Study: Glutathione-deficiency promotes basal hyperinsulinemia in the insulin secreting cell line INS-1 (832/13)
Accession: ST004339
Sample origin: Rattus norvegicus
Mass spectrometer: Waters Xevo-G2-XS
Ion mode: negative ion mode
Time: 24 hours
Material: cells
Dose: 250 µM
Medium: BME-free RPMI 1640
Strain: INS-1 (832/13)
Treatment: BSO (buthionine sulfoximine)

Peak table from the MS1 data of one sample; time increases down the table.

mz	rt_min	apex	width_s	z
247.061	4.77	7.2e3	8	-
333.051	4.77	6.5e3	4	1
652.220	4.77	6.1e3	2	1
186.092	4.78	2.9e4	2	-
144.081	4.78	2.4e4	2	1
408.126	4.78	1.2e4	1	1
368.466	4.78	1.0e4	3	-
326.455	4.78	7.7e3	1	-
149.059	4.78	6.4e3	2	-
214.071	4.78	1.4e4	10	-
157.096	4.78	5.6e3	3	-
331.090	4.79	3.1e4	3	1
306.087	4.79	2.3e4	8	-
454.133	4.79	1.9e4	3	1
493.123	4.79	1.7e4	2	1
347.064	4.79	1.1e4	3	-
470.108	4.79	7.3e3	3	-
291.005	4.79	5.6e3	4	1
477.147	4.79	5.3e4	2	1
357.105	4.79	1.3e4	3	1
518.129	4.79	8.2e3	4	1
229.144	4.79	6.0e3	2	-
365.133	4.81	1.5e4	3	-
275.032	4.81	1.2e4	4	-
245.092	4.81	6.6e3	3	-
383.064	4.81	7.3e4	2	1
401.075	4.81	2.5e4	2	1
128.784	4.82	5.1e4	2	-
372.120	4.82	2.7e4	5	-
408.089	4.82	1.8e4	2	1
133.051	4.82	1.3e4	3	-
130.244	4.82	8.0e3	2	-
613.056	4.82	6.5e3	3	1
559.115	4.82	5.8e3	3	1
323.043	4.82	5.7e3	2	-
597.081	4.82	1.1e4	3	1
446.056	4.82	9.9e3	3	1
187.999	4.82	5.6e3	3	1
317.045	4.82	5.5e3	2	1
430.084	4.83	2.7e4	3	1
279.362	4.83	2.5e4	3	-
581.108	4.83	7.6e3	3	1
210.037	4.83	2.0e4	4	-
146.045	4.84	1.8e4	2	1
248.973	4.84	8.0e3	11	-
464.168	4.84	6.0e3	5	-
297.070	4.84	3.9e4	2	-
491.169	4.84	5.2e3	5	-
443.164	4.85	2.9e4	2	-
353.131	4.85	1.9e4	2	-
130.086	4.85	5.6e4	2	1
404.090	4.85	4.6e4	1	1
552.217	4.85	3.1e4	1	-
322.067	4.85	2.7e4	1	-
114.055	4.85	2.6e4	2	1
292.140	4.85	1.7e4	2	-
141.016	4.85	1.5e4	2	1
202.108	4.85	1.5e4	2	-
181.994	4.85	8.3e3	3	-
648.196	4.85	6.5e3	1	-
302.038	4.86	2.3e4	3	1
384.087	4.86	1.0e4	1	1
644.264	4.86	5.7e3	2	1
564.224	4.86	4.1e4	2	1
1033.314	4.86	2.5e4	4	1
541.208	4.86	2.1e4	2	1
735.261	4.86	1.9e4	2	-
1049.287	4.86	6.9e3	2	1
530.472	4.86	5.6e3	1	-
573.226	4.86	5.4e3	2	-
638.200	4.86	5.3e3	2	1
335.067	4.87	2.6e4	2	1
603.236	4.87	2.5e4	2	1
737.258	4.87	5.9e3	3	-
773.229	4.88	3.2e4	3	1
475.411	4.88	3.1e4	2	1
475.588	4.88	7.7e3	1	-
240.863	4.88	7.2e4	3	-
239.375	4.89	7.7e4	3	-
79.956	4.89	3.0e4	4	-
106.979	4.89	7.6e3	4	-
242.777	4.89	3.4e4	2	-
242.882	4.89	2.4e4	2	-
244.759	4.89	1.6e4	3	-
1035.313	4.89	7.2e3	4	-
241.961	4.90	8.0e4	3	-
193.064	4.90	4.3e4	4	1
235.077	4.90	3.7e4	3	1
242.627	4.90	2.8e4	2	-
207.079	4.90	5.5e4	3	1
757.766	4.91	8.1e4	2	-
499.811	4.91	7.8e4	1	-
499.958	4.91	7.0e4	1	-
1017.935	4.91	6.0e4	1	-
1018.069	4.91	4.8e4	1	-
758.895	4.91	4.3e4	1	-
499.585	4.92	6.0e4	2	-
502.620	4.92	4.0e4	2	-
552.223	4.92	1.6e4	2	1
305.256	4.92	3.9e4	1	-
562.119	4.92	1.8e4	2	1
1039.321	4.92	6.0e3	1	-
583.171	4.92	5.2e3	1	-
815.209	4.92	5.2e3	1	-
259.073	4.93	6.7e4	2	-
743.457	4.93	5.9e4	1	-
401.300	4.93	4.8e4	1	-
307.077	4.93	4.3e4	2	1
505.081	4.93	2.7e4	2	-
302.037	4.93	2.6e4	3	-
1191.234	4.93	2.5e4	1	-
483.499	4.93	2.0e4	1	-
683.157	4.93	1.9e4	2	-
765.166	4.93	1.8e4	2	1
295.049	4.93	1.8e4	2	-
519.151	4.93	1.5e4	2	-
257.057	4.93	1.5e4	2	-
341.076	4.93	1.4e4	3	-
601.158	4.93	1.3e4	1	-
943.240	4.93	1.1e4	1	-
181.995	4.93	1.1e4	2	-
297.048	4.93	6.7e3	2	-
991.197	4.93	5.4e4	1	-
1177.167	4.93	4.1e4	1	1
1013.158	4.93	3.5e4	1	1
565.538	4.93	1.5e4	1	-
423.078	4.93	1.3e4	2	-
384.041	4.93	8.3e3	2	-
999.087	4.94	7.7e4	2	1
917.082	4.94	7.2e4	2	1
835.075	4.94	5.9e4	2	1
647.365	4.94	5.1e4	1	-
753.074	4.94	3.4e4	2	1
729.388	4.94	2.4e4	2	-
587.086	4.94	2.0e4	2	1
669.089	4.94	1.8e4	2	-
732.111	4.94	1.4e4	2	-
671.071	4.94	1.2e4	2	-
751.100	4.94	1.1e4	1	-
847.175	4.94	6.8e3	2	-
655.075	4.94	5.5e3	2	-
1083.092	4.94	1.1e4	1	-
893.424	4.94	8.6e3	2	-
882.098	4.94	6.2e3	1	-
1059.134	4.95	2.4e4	2	-
328.987	4.95	7.7e3	9	-
942.981	4.95	7.1e3	4	-
495.004	4.95	5.8e3	8	-
657.999	4.96	1.9e4	5	-
710.967	4.96	1.7e4	11	1
1172.981	4.96	1.7e4	14	1
725.989	4.96	1.1e4	15	1
1008.973	4.96	1.1e4	6	1
1158.965	4.96	9.1e3	7	1
628.966	4.96	8.8e3	9	-
210.007	4.96	8.8e3	23	-
860.966	4.96	6.5e3	11	-
875.984	4.96	5.5e3	12	-
577.005	4.96	7.8e3	11	-
444.980	4.96	6.4e3	3	-
741.004	4.97	9.6e3	11	-
374.145	4.97	8.5e3	5	-
456.139	4.97	5.1e3	3	-
1038.986	4.97	3.0e4	13	-
792.973	4.97	2.3e4	11	1
362.982	4.97	6.2e3	15	-
690.987	4.98	9.6e3	4	-
659.001	4.98	9.3e3	4	-
1024.971	4.98	6.8e3	9	-
1121.992	4.98	6.8e3	11	-
128.003	4.98	5.9e3	25	-
862.022	4.98	5.2e3	2	-
1121.999	4.98	6.9e3	3	-
1004.986	4.98	6.6e3	13	1
808.992	4.98	6.3e3	11	-
225.025	4.99	1.3e4	4	-
690.993	4.99	1.0e4	13	-
1039.990	4.99	7.7e3	22	-
1102.010	4.99	6.1e3	3	-
455.232	5.00	3.4e4	10	-
1054.004	5.00	3.2e4	21	-
1120.990	5.00	2.5e4	21	-
59.014	5.00	2.1e4	24	-
972.999	5.00	9.9e3	8	-
537.440	5.00	8.6e3	8	-
890.998	5.00	7.5e3	9	-
957.987	5.00	7.3e3	16	-
444.984	5.00	6.3e3	22	-
224.024	5.00	6.8e4	6	-
867.039	5.00	3.5e4	4	-
937.001	5.00	1.4e4	14	-
1137.009	5.00	1.2e4	4	-
1168.993	5.00	9.3e3	20	-
619.141	5.00	7.5e3	5	-
922.982	5.00	5.7e3	10	-
224.021	5.01	7.0e4	4	-
388.391	5.01	1.6e4	19	-
306.202	5.01	1.4e4	19	-
388.226	5.02	4.4e4	19	-
526.984	5.02	7.4e3	16	-
457.017	5.03	2.2e4	20	-
375.015	5.03	1.7e4	22	-
1128.069	5.03	1.0e4	5	-
263.013	5.03	6.2e3	6	-
1122.998	5.03	8.6e3	6	-
1086.993	5.04	9.6e3	20	-
1136.007	5.05	2.8e4	20	-
1008.978	5.05	7.7e3	9	-
1040.987	5.05	7.4e3	10	-
537.129	5.05	5.5e3	6	-
701.507	5.05	1.4e4	16	-
658.994	5.05	6.7e3	3	-
1122.985	5.06	9.9e3	4	-
1097.026	5.07	8.2e4	18	1
537.250	5.07	7.1e4	18	-
1179.030	5.07	7.0e4	18	1
276.991	5.07	6.4e4	15	-
672.992	5.07	6.0e4	8	1
590.996	5.07	4.1e4	7	-
949.040	5.07	4.1e4	18	-
616.021	5.07	3.6e4	4	-
698.021	5.07	3.5e4	4	-
534.015	5.07	3.4e4	4	-
754.996	5.07	3.4e4	9	1
837.000	5.07	3.1e4	8	-
987.017	5.07	2.9e4	20	1
919.002	5.07	2.8e4	10	1
783.309	5.07	2.7e4	16	-
452.013	5.07	2.6e4	4	-
1001.010	5.07	2.4e4	10	1
1083.013	5.07	2.1e4	10	1
1165.014	5.07	1.8e4	15	1
862.029	5.07	1.6e4	8	-
619.477	5.07	1.4e4	14	-
1108.022	5.07	9.7e3	9	-
675.023	5.07	7.3e3	19	-
1152.030	5.07	6.7e3	10	-
1106.988	5.07	6.3e3	3	-
684.011	5.07	6.2e3	5	-
930.009	5.07	5.2e3	9	-
370.010	5.08	2.3e4	3	-
288.007	5.08	1.7e4	5	-
1026.033	5.08	1.1e4	4	-
206.004	5.08	7.1e3	6	-
1070.027	5.08	5.9e3	13	1
860.976	5.08	5.4e3	4	-
780.024	5.08	1.4e4	12	-
944.020	5.08	1.1e4	9	1
593.015	5.08	7.8e3	4	-
511.021	5.09	6.6e3	12	-
1151.022	5.09	2.6e4	15	-
224.021	5.10	6.7e4	4	-
947.346	5.10	8.1e3	15	-
619.141	5.10	6.9e3	10	-
281.106	5.11	1.1e4	4	-
251.097	5.11	8.9e3	4	-
281.110	5.12	9.5e3	4	-
1181.036	5.12	6.7e3	19	-
370.015	5.12	9.4e3	2	-
950.046	5.12	7.6e3	3	-
988.016	5.12	5.5e3	9	-
224.024	5.13	6.9e4	3	-
552.703	5.13	3.0e4	15	-
470.437	5.13	2.7e4	17	-
552.280	5.13	1.5e4	16	-
855.001	5.13	1.1e4	5	-
1122.994	5.13	1.0e4	8	-
593.022	5.13	7.1e3	17	-
263.013	5.13	5.6e3	2	-
307.027	5.13	5.8e4	20	-
1031.044	5.13	3.6e4	18	-
370.009	5.14	9.3e3	10	-
1040.976	5.14	7.9e3	4	1
1196.050	5.14	5.6e3	11	-
511.014	5.14	6.2e3	3	-
865.327	5.15	1.1e4	16	-
552.463	5.15	3.7e4	15	-
935.022	5.15	7.0e3	10	-
719.048	5.16	7.3e3	17	-
1032.048	5.16	6.9e3	12	-
944.038	5.16	6.8e3	1	-
540.023	5.16	5.4e3	9	-
1137.010	5.16	1.1e4	15	-
704.031	5.16	9.5e3	10	-
112.984	5.16	7.3e3	16	-
965.067	5.16	5.6e3	2	-
1172.989	5.17	9.9e3	2	-
1070.017	5.17	5.3e3	2	-
1004.978	5.17	5.7e3	2	-
716.659	5.18	4.2e4	10	-
634.623	5.18	3.1e4	14	-
554.040	5.18	2.6e4	19	1
1190.025	5.18	5.9e3	7	-
797.181	5.18	3.2e4	15	-
1040.986	5.18	8.4e3	4	-
263.096	5.18	6.5e3	5	-
147.066	5.18	6.1e3	9	-
988.004	5.18	5.7e3	3	-
797.562	5.19	7.8e4	15	-
716.802	5.19	5.4e4	14	-
879.589	5.19	3.9e4	10	-
634.504	5.19	2.4e4	15	-
797.694	5.19	2.0e4	10	-
879.732	5.19	5.6e3	8	-
883.056	5.19	5.3e3	15	-
636.043	5.19	3.3e4	18	-
1038.984	5.19	1.8e4	4	-
1166.040	5.19	8.5e3	5	1
862.020	5.19	7.9e3	6	-
786.034	5.19	7.3e3	19	-
1102.010	5.19	7.3e3	8	-
1196.056	5.19	6.0e3	6	-
1159.558	5.19	5.4e3	3	-
716.314	5.19	5.3e3	15	-
950.039	5.20	7.3e3	12	-
868.038	5.20	7.0e3	16	-
616.018	5.20	1.2e4	5	-
1032.053	5.20	6.5e3	5	-
1070.031	5.20	5.8e3	6	-
718.047	5.21	3.8e4	17	-
1125.397	5.21	4.2e4	10	-
961.617	5.21	2.4e4	10	-
1043.648	5.21	9.1e3	9	-
1152.027	5.21	7.6e3	8	-
1017.018	5.21	6.5e3	4	-
853.017	5.21	6.3e3	6	-
867.035	5.23	4.1e4	14	-
1114.048	5.23	6.6e3	10	-
441.994	5.23	6.0e3	2	-
1128.065	5.23	1.6e4	11	-
50.008	5.23	1.0e4	3	-
1032.034	5.23	5.8e3	3	-
714.931	5.23	5.6e3	1	-
689.006	5.24	6.8e3	3	-
224.021	5.24	7.0e4	9	1
1183.010	5.25	2.2e4	19	1
1019.003	5.25	1.8e4	11	1
1101.005	5.25	2.5e4	20	1
936.997	5.25	1.6e4	6	-
143.020	5.25	1.2e4	24	-
608.986	5.25	1.1e4	21	-
1122.983	5.25	1.1e4	10	1
526.982	5.25	7.5e3	5	-
1004.990	5.25	7.3e3	3	-
223.170	5.26	4.8e4	20	-
854.991	5.26	1.4e4	6	-
690.991	5.26	1.2e4	7	-
772.993	5.26	1.1e4	21	1
1040.979	5.26	9.6e3	4	-
223.292	5.26	7.9e3	4	-
922.980	5.26	6.0e3	11	-
958.979	5.26	5.8e3	21	-
1001.996	5.26	5.4e3	2	-
956.981	5.26	3.0e4	4	-
1055.003	5.26	1.2e4	18	1
855.000	5.26	1.2e4	3	-
1121.988	5.26	6.4e3	10	-
1160.991	5.26	6.2e3	3	1
442.000	5.26	6.0e3	7	-
362.979	5.26	5.6e3	6	-
565.103	5.27	1.3e4	7	1
291.179	5.27	7.8e3	4	-
1078.982	5.27	7.4e3	3	-
1037.986	5.27	7.1e3	3	-
862.005	5.27	7.1e3	3	-
1153.989	5.27	5.8e3	3	-
780.002	5.27	5.7e3	2	-
1119.993	5.27	5.4e3	4	-
1090.978	5.27	5.2e4	3	1
1172.981	5.27	5.1e4	3	1
591.020	5.27	3.3e4	4	1
873.985	5.27	1.1e4	2	-
1024.988	5.27	9.4e3	3	-
914.989	5.27	8.9e3	3	-
996.989	5.27	8.3e3	3	-
955.989	5.27	7.6e3	3	-
1071.986	5.27	6.3e3	3	1
509.019	5.28	5.5e4	4	1
427.016	5.28	5.4e4	5	1
345.016	5.28	5.2e4	6	1
410.986	5.28	4.6e4	6	1
492.989	5.28	3.9e4	6	1
926.968	5.28	2.5e4	3	1
263.010	5.28	1.5e4	3	-
942.992	5.28	1.1e4	4	-
791.980	5.28	9.3e3	3	2
733.028	5.28	7.6e3	3	-
989.984	5.28	7.0e3	2	1
1106.979	5.28	6.7e3	4	-
1083.985	5.28	5.4e3	3	1
642.980	5.28	7.5e4	4	1
1008.974	5.28	3.8e4	3	1
874.976	5.28	3.3e4	4	1
792.971	5.28	3.0e4	4	1
1158.965	5.28	3.0e4	3	1
1076.962	5.28	2.9e4	4	1
323.014	5.28	1.7e4	2	-
405.017	5.28	1.4e4	2	-
569.024	5.28	1.3e4	3	-
750.981	5.28	1.1e4	3	-
